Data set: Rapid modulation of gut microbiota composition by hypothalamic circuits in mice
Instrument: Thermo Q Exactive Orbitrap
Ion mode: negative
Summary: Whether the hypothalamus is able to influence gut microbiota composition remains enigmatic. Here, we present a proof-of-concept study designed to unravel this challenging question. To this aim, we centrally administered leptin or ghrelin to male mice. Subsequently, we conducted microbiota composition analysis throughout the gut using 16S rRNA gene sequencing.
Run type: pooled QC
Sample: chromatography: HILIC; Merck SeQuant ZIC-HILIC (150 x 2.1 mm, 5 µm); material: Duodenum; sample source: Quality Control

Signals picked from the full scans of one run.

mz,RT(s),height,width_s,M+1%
124.0415,662,1.4e5,60,-
421.1751,662,1.2e5,13,-
325.2386,662,8.1e4,64,-
124.9562,662,7.4e4,28,-
90.9873,662,6.7e4,105,-
93.0103,662,5.9e4,44,-
194.0829,662,4.9e4,38,-
341.1093,666,9.3e5,13,-
98.9499,666,5.9e5,16,-
91.0276,666,3.9e5,48,-
86.0000,666,3.1e5,38,-
68.9957,666,2.8e5,25,-
244.1303,666,2.3e5,16,-
446.2253,666,1.4e5,22,-
92.0106,666,1.0e5,32,-
442.2305,666,7.7e4,19,-
164.0292,666,7.0e4,32,-
483.2568,666,6.0e4,19,-
176.0573,666,4.7e4,22,-
192.0345,669,9.4e5,13,-
190.0188,669,8.8e5,13,-
165.0414,669,7.8e5,16,-
500.2468,669,7.3e5,16,-
154.9998,669,7.3e5,13,-
126.9372,669,7.2e5,13,-
318.1670,669,6.8e5,10,-
375.1887,669,6.4e5,19,-
105.0205,669,6.4e5,22,-
259.0911,669,5.5e5,13,-
140.9873,669,5.4e5,16,-
128.9343,669,5.1e5,13,-
122.0593,669,4.6e5,9,-
82.9546,669,4.3e5,13,-
332.1464,669,3.8e5,13,-
386.2047,669,3.7e5,13,-
119.0493,669,3.6e5,9,-
187.9426,669,3.6e5,13,-
686.1443,669,3.4e5,16,-
433.1942,669,3.4e5,13,-
112.0417,669,3.2e5,16,-
175.0257,669,3.1e5,13,-
90.9803,669,3.1e5,32,-
232.9316,669,3.0e5,13,23
292.0968,669,2.9e5,16,-
171.0786,669,2.8e5,13,-
514.2840,669,2.2e5,13,-
301.1516,669,2.2e5,19,-
189.0889,669,2.2e5,9,-
372.1893,669,2.2e5,13,-
201.1252,669,2.1e5,73,-
229.9375,669,2.0e5,13,-
373.1730,669,1.9e5,16,-
402.1999,669,1.8e5,19,-
218.9642,669,1.7e5,16,-
149.0479,669,1.7e5,51,-
217.1199,669,1.7e5,16,-
286.1405,669,1.7e5,9,-
165.0760,669,1.6e5,60,-
185.0939,669,1.6e5,38,-
294.0286,669,1.5e5,19,-
203.9373,669,1.5e5,19,-
100.9470,669,1.5e5,19,-
315.1674,669,1.5e5,22,-
84.9518,669,1.5e5,19,-
145.0518,669,1.4e5,22,-
359.1936,669,1.4e5,16,-
254.9817,669,1.3e5,16,-
169.0516,669,1.3e5,32,-
174.0417,669,1.2e5,13,-
72.9932,669,1.2e5,13,-
144.0313,669,1.1e5,25,-
229.1559,669,1.0e5,76,-
99.0096,669,9.4e4,22,-
103.0048,669,8.8e4,19,-
233.9302,669,8.8e4,22,-
145.0631,669,7.4e4,124,-
159.0674,669,7.3e4,22,-
186.9347,669,5.4e4,22,-
140.0366,669,5.1e4,19,-
156.0676,669,5.0e4,38,-
85.0299,669,4.0e4,19,-
237.0884,672,9.3e5,16,-
320.0923,672,6.8e5,9,-
260.1250,672,4.0e5,9,-
91.0281,672,3.7e5,13,-
416.2153,672,3.4e5,9,-
133.0112,672,3.0e5,19,-
256.0497,672,2.3e5,9,-
414.1996,672,2.3e5,9,-
302.0468,672,2.2e5,13,-
215.1404,672,1.9e5,13,-
287.1358,672,1.2e5,19,-
182.9976,672,1.1e5,70,-
248.0776,672,8.7e4,54,-
171.0674,672,6.7e4,19,-
138.0208,672,6.1e4,35,-
160.0449,672,5.7e4,45,-
178.0521,672,5.2e4,25,-
115.0413,672,5.1e4,38,-
281.2485,672,5.0e4,35,-
134.0008,675,3.8e4,22,-
283.1134,678,6.4e5,13,-
166.0398,678,4.8e5,13,-
214.0241,678,3.3e5,13,-
346.1622,678,2.6e5,16,-
146.0292,678,2.3e5,26,-
120.0137,678,9.6e4,28,-
469.2415,678,8.9e4,16,-
400.2787,678,8.6e4,35,-
248.0712,678,8.3e4,22,-
423.2752,678,5.8e4,57,-
242.0550,681,8.8e5,10,-
245.9842,681,4.4e5,13,-
173.0940,681,3.6e5,16,-
230.1148,681,2.2e5,16,-
308.0986,681,1.7e5,13,-
227.1407,681,5.0e4,51,-
187.1096,685,6.6e5,13,-
389.1680,685,3.0e5,10,-
361.1731,685,2.8e5,16,-
388.1835,685,2.6e5,13,-
132.8691,685,2.4e5,16,-
273.0200,685,2.0e5,32,-
66.0098,685,9.8e4,32,-
180.0167,685,3.9e4,25,-
178.9736,688,5.8e5,16,-
246.9601,691,1.3e5,26,-
336.9297,691,1.2e5,19,-
792.8620,694,7.5e5,16,11
690.8804,694,4.5e5,10,-
186.0391,694,3.5e5,19,-
860.8508,694,3.2e5,13,-
758.8697,694,2.6e5,13,-
104.9551,694,2.3e5,19,-
330.9632,694,2.0e5,16,-
262.9757,694,2.0e5,19,-
466.9382,694,2.0e5,13,-
398.9511,694,1.9e5,16,-
62.2413,694,1.6e5,19,-
84.9912,694,1.6e5,19,-
602.9124,694,1.5e5,16,-
156.0290,694,1.1e5,19,-
79.2388,694,1.0e5,16,-
224.9997,694,9.8e4,19,-
453.3045,694,8.4e4,83,-
265.9506,694,3.9e4,26,-
67.9875,694,3.6e4,19,-
414.0430,697,6.0e5,13,-
482.0306,697,3.6e5,13,-
622.8931,697,3.6e5,13,-
112.9934,697,3.1e5,19,-
91.9906,697,1.8e5,10,-
534.9244,697,1.4e5,16,-
550.0160,697,1.3e5,16,-
826.8542,697,9.7e4,16,-
90.9897,697,7.8e4,124,-
112.9837,701,9.1e5,16,-
102.9579,701,7.2e5,22,-
157.0128,701,4.8e5,29,-
127.0026,701,4.2e5,29,-
90.9813,701,4.1e5,80,-
112.9556,701,3.5e5,13,-
306.9190,701,1.4e5,19,-
194.9893,701,1.4e5,19,-
180.9086,701,7.1e4,13,-
442.8933,701,6.5e4,16,-
455.1015,704,7.4e5,13,-
112.9807,704,3.6e5,22,-
113.0187,704,3.4e5,26,-
523.0880,704,3.0e5,13,-
341.1091,704,2.8e5,10,-
240.9289,704,6.9e4,16,-
295.2278,704,6.0e4,84,-
264.9341,704,5.6e4,22,-
213.0887,704,4.9e4,74,-
91.0274,707,3.8e5,45,-
333.9379,707,6.1e4,16,-
267.0719,707,6.0e4,13,-
391.0160,710,4.8e5,13,-
127.0526,710,3.9e5,10,-
412.9978,710,2.3e5,13,-
197.9638,710,6.1e4,16,-
199.9700,713,4.7e5,10,-
261.0224,713,1.2e5,13,-
120.0137,713,6.7e4,26,-
74.0249,717,7.3e5,29,-
129.9770,717,6.8e5,19,-
193.0360,717,4.5e5,22,-
372.1891,717,2.2e5,10,-
257.0753,717,1.3e5,16,-
164.0398,720,3.7e5,13,-
216.0242,720,3.7e5,10,-
226.0394,720,2.5e5,13,-
267.0207,720,2.2e5,10,-
240.0105,720,2.1e5,10,-
98.9498,720,1.6e5,29,-
124.0085,720,1.5e5,38,-
228.9992,720,1.3e5,32,-
331.1626,720,6.1e4,29,-
77.0287,720,4.3e4,19,-
165.0314,720,3.5e4,58,-
113.0370,723,8.5e5,10,-
217.0833,723,5.1e5,10,-
201.0887,723,3.9e5,13,-
165.0415,723,3.7e5,61,-
114.0208,723,3.4e5,13,-
196.0551,723,1.4e5,93,-
304.0784,723,1.0e5,16,-
465.2829,723,9.0e4,13,-
274.1041,723,7.0e4,10,-
78.9592,723,5.4e4,19,-
459.2207,723,4.0e4,29,-
90.9115,723,3.6e4,39,-
134.0188,726,5.4e5,13,-
200.0184,726,5.0e5,10,-
154.9997,726,2.2e5,87,-
238.9942,726,2.1e5,16,-
71.0139,726,2.0e5,35,-
217.0080,726,1.8e5,10,-
188.9825,726,1.8e5,10,-
275.0881,726,9.7e4,10,-
345.1782,726,9.3e4,16,-
99.0095,726,5.7e4,35,-
176.0573,726,4.0e4,26,-
207.0451,729,5.8e5,13,-
505.2252,729,3.7e5,13,-
246.1094,729,3.2e5,13,-
68.9958,729,3.1e5,64,-
361.1729,729,2.8e5,13,-
222.0000,729,1.8e5,13,-
304.1149,729,1.7e5,13,-
82.9546,729,1.2e5,77,-
432.2101,729,1.1e5,13,-
306.9816,729,7.1e4,23,-
289.9869,729,6.2e4,19,-
302.1355,729,5.6e4,16,-
100.9469,729,5.5e4,38,-
117.0571,729,5.0e4,161,-
308.0988,729,4.8e4,45,-
172.0625,729,4.0e4,32,-
146.0834,729,3.2e4,35,-
125.0013,729,3.0e4,26,-
217.1199,729,3.0e4,19,-
347.1573,733,2.2e5,16,-
566.2772,733,1.6e5,16,-
333.0591,733,1.1e5,16,-
324.1202,733,5.9e4,16,-
304.2364,733,4.5e4,58,-
84.0097,733,4.4e4,32,-
197.0567,733,3.0e4,55,-
216.0994,736,4.1e5,13,-
91.0279,736,4.0e5,10,-
128.9609,736,4.0e5,94,-
90.9985,736,2.6e5,35,-
214.0492,736,2.1e5,10,-
290.1357,736,1.9e5,13,-
83.0256,736,1.2e5,29,-
182.9975,736,1.1e5,81,-
374.1685,736,9.4e4,13,-
113.0257,736,8.3e4,212,-
617.1562,736,4.9e4,26,-
160.0448,736,4.8e4,58,-
271.2277,736,3.8e4,38,-
105.0205,739,6.2e5,42,-
116.0366,739,4.1e5,13,-
102.0206,739,4.0e5,13,-
68.9958,739,3.5e5,52,-
142.0521,739,2.9e5,26,-
158.0832,739,2.5e5,13,-
187.0983,739,1.5e5,13,-
313.2384,739,1.4e5,19,-
145.0518,739,1.2e5,26,-
229.1559,739,9.3e4,19,-
229.0049,739,7.6e4,29,-
137.0368,739,6.8e4,55,-
215.1404,739,6.5e4,13,-
137.0256,739,6.3e4,42,-
185.0576,739,6.0e4,87,-
129.0325,739,5.8e4,45,-
172.0989,739,5.7e4,49,-
176.0396,739,5.2e4,26,-
135.0464,739,5.0e4,22,-
154.0521,739,4.9e4,23,-
405.2511,739,4.7e4,39,-
171.0672,739,4.7e4,29,-
243.1713,739,4.5e4,16,-
213.1249,739,4.4e4,71,-
163.0412,739,4.2e4,29,-
258.9156,739,3.7e4,26,-
197.9637,739,3.6e4,16,-
170.0469,739,3.6e4,39,-
317.1469,742,7.9e5,13,-
202.0841,742,6.8e5,13,-
435.1193,742,4.4e5,10,-
247.0936,742,4.0e5,13,-
347.0399,742,2.2e5,13,-
218.9644,742,1.4e5,48,-
229.0117,742,1.0e5,23,-
418.1945,742,9.4e4,19,-
423.2752,742,8.1e4,87,-
273.1202,742,7.1e4,13,-
281.2484,742,6.5e4,52,-
143.0361,742,5.3e4,122,-
283.2641,742,4.8e4,55,-
134.0009,742,4.8e4,145,-
118.9052,742,4.4e4,23,-
328.2367,742,4.1e4,26,-
119.9482,742,4.0e4,32,-
185.0132,742,3.0e4,19,-
404.1047,742,2.9e4,16,-
227.1040,742,2.9e4,16,-
140.9873,746,4.2e5,36,-
203.0680,746,2.7e5,19,-
254.0152,746,1.3e5,26,-
375.2755,746,1.1e5,71,-
172.9588,746,1.1e5,29,-
235.9538,746,9.4e4,26,-
142.9829,746,9.3e4,32,-
226.9969,746,9.0e4,35,-
174.0029,746,7.5e4,42,-
242.0521,746,7.4e4,32,-
140.0365,746,5.8e4,58,-
126.0210,746,4.6e4,87,-
445.2054,746,3.3e4,26,-
191.0205,746,3.0e4,29,-
91.0280,749,4.1e5,19,-
238.0684,749,3.4e5,10,-
188.9825,749,1.6e5,19,-
243.0599,749,1.2e5,10,-
391.1838,749,5.5e4,16,-
344.1581,749,5.3e4,16,-
386.1682,749,4.3e4,19,-
168.9821,749,3.4e4,35,-
300.0490,752,4.1e5,16,12
331.1260,752,1.8e5,13,-
404.1784,752,1.6e5,13,-
320.1463,752,1.3e5,13,-
135.9721,752,7.3e4,87,-
380.2302,752,3.6e4,19,-
242.0761,755,6.7e5,13,-
549.1662,755,5.0e5,16,25
90.9807,755,3.7e5,20,-
233.0782,755,2.8e5,13,-
304.1149,755,1.3e5,19,-
210.9840,755,1.3e5,180,-
514.2837,755,5.5e4,90,-
388.1842,755,4.8e4,29,-
217.9921,755,4.6e4,26,-
182.9234,755,3.0e4,55,-
159.0616,755,2.8e4,29,-
184.0736,755,2.3e4,13,-
121.0055,758,4.0e4,78,-
188.9338,758,3.8e4,23,-
153.0316,758,3.4e4,39,-
194.9251,758,3.1e4,39,-
376.2788,758,2.4e4,29,-
399.2753,762,4.6e5,109,25
91.0271,762,3.8e5,16,-
303.1310,762,1.3e5,20,-
401.2915,762,1.1e5,84,-
133.0199,762,5.8e4,33,-
282.0358,765,8.4e5,13,-
246.1095,765,6.1e5,13,-
451.2674,765,3.5e5,13,30
487.2154,765,2.8e5,13,-
140.0129,765,1.7e5,13,-
327.2332,765,1.0e5,94,-
299.2591,765,3.2e4,33,-
280.2363,765,3.2e4,23,-
232.0941,768,7.4e5,13,-
183.0003,768,5.7e4,39,-
222.0271,768,4.0e4,29,-
178.0519,768,3.8e4,45,-
156.0314,768,3.0e4,58,-
549.1658,772,9.5e5,16,21
274.1041,772,3.9e5,13,-
91.0277,772,3.7e5,16,-
566.1574,772,1.9e5,20,-
169.0516,772,1.3e5,90,-
133.0207,772,9.6e4,49,-
229.9374,772,9.5e4,58,-
118.0240,772,5.8e4,33,-
418.1944,772,5.3e4,33,-
162.9834,772,3.1e4,55,-
142.9762,775,8.2e5,23,-
194.9472,775,4.6e5,19,-
216.9289,775,1.9e5,19,-
232.9315,775,1.7e5,55,-
174.9478,775,1.7e5,26,-
255.0292,775,1.3e5,32,-
334.1258,775,1.1e5,10,-
176.9369,775,9.7e4,16,-
260.0886,775,7.4e4,32,-
360.1526,775,5.3e4,33,-
297.2435,775,5.0e4,87,-
88.9886,775,4.7e4,29,-
154.0157,775,4.2e4,90,-
165.0568,775,4.0e4,26,-
141.0318,775,3.8e4,49,-
245.9842,778,7.7e5,65,5
